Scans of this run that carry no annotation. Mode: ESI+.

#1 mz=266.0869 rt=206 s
# STRONG [> 50 %]
253.016
# MEDIUM [15–50 %]
105.028 163.070 182.972 212.986 235.006 236.003 249.119 254.019
# WEAK [≤ 15 %]
119.079 123.079 191.970 195.977 251.027

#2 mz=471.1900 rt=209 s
# STRONG [> 50 %]
259.094 261.105 471.192
# MEDIUM [15–50 %]
233.077
# WEAK [≤ 15 %]
175.110 209.118 260.096 301.094 319.109 321.114 336.227 450.286 468.773 469.240

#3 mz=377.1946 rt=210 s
# STRONG [> 50 %]
377.193
# MEDIUM [15–50 %]
375.215
# WEAK [≤ 15 %]
179.106 207.100 261.107 263.124 271.146 272.100 281.099 283.173 309.074 330.164 359.221 375.184

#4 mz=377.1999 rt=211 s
# STRONG [> 50 %]
149.061 375.197
# MEDIUM [15–50 %]
99.074 135.113 213.163 227.080 231.096 245.041 290.062 291.174 343.211 344.022 344.366 367.170

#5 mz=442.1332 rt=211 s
# STRONG [> 50 %]
139.108 156.012 285.018 287.016 423.120
# MEDIUM [15–50 %]
140.112 149.053 233.077 268.123 286.023 288.012 424.128 425.125 426.135

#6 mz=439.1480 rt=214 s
# STRONG [> 50 %]
439.150
# MEDIUM [15–50 %]
233.077 268.116 285.025 312.131 317.130 377.164 436.274 437.178 437.241 437.283
# WEAK [≤ 15 %]
201.118 211.094 318.140

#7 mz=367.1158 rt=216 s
# STRONG [> 50 %]
365.137
# MEDIUM [15–50 %]
367.115
# WEAK [≤ 15 %]
195.097 254.082 261.109 293.239 359.170 365.188 365.227

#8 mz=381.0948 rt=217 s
# STRONG [> 50 %]
381.092
# MEDIUM [15–50 %]
165.081 233.081 327.267 379.170 379.212
# WEAK [≤ 15 %]
123.023 149.057 163.083 209.107 298.074 314.239 335.215 347.102

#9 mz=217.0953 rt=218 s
# STRONG [> 50 %]
217.099
# MEDIUM [15–50 %]
105.026
# WEAK [≤ 15 %]
141.019 143.068 157.095 163.911 174.949 179.000 184.084 185.082 194.105 195.015 199.047 201.125

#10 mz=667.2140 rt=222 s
# STRONG [> 50 %]
337.103 353.102
# MEDIUM [15–50 %]
354.103
# WEAK [≤ 15 %]
227.128 338.103 351.220 353.165 354.189 355.099 425.232 481.073 549.235 609.253

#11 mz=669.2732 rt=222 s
# STRONG [> 50 %]
669.276
# MEDIUM [15–50 %]
609.254
# WEAK [≤ 15 %]
133.099 199.147 227.146 337.105 338.112 347.185 353.102 354.103 355.096 549.225 610.253 667.348

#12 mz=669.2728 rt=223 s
# STRONG [> 50 %]
669.273
# MEDIUM [15–50 %]
337.105 353.101 609.250
# WEAK [≤ 15 %]
227.138 338.111 354.105 355.109 429.194 489.211 549.230 550.242 610.247 667.337

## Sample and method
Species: Homo sapiens
Mass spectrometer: maXis
Study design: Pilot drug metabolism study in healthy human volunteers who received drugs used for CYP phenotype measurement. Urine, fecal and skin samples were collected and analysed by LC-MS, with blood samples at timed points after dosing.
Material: skin
Clinical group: healthy
Project: DrugMetabolism
Keywords: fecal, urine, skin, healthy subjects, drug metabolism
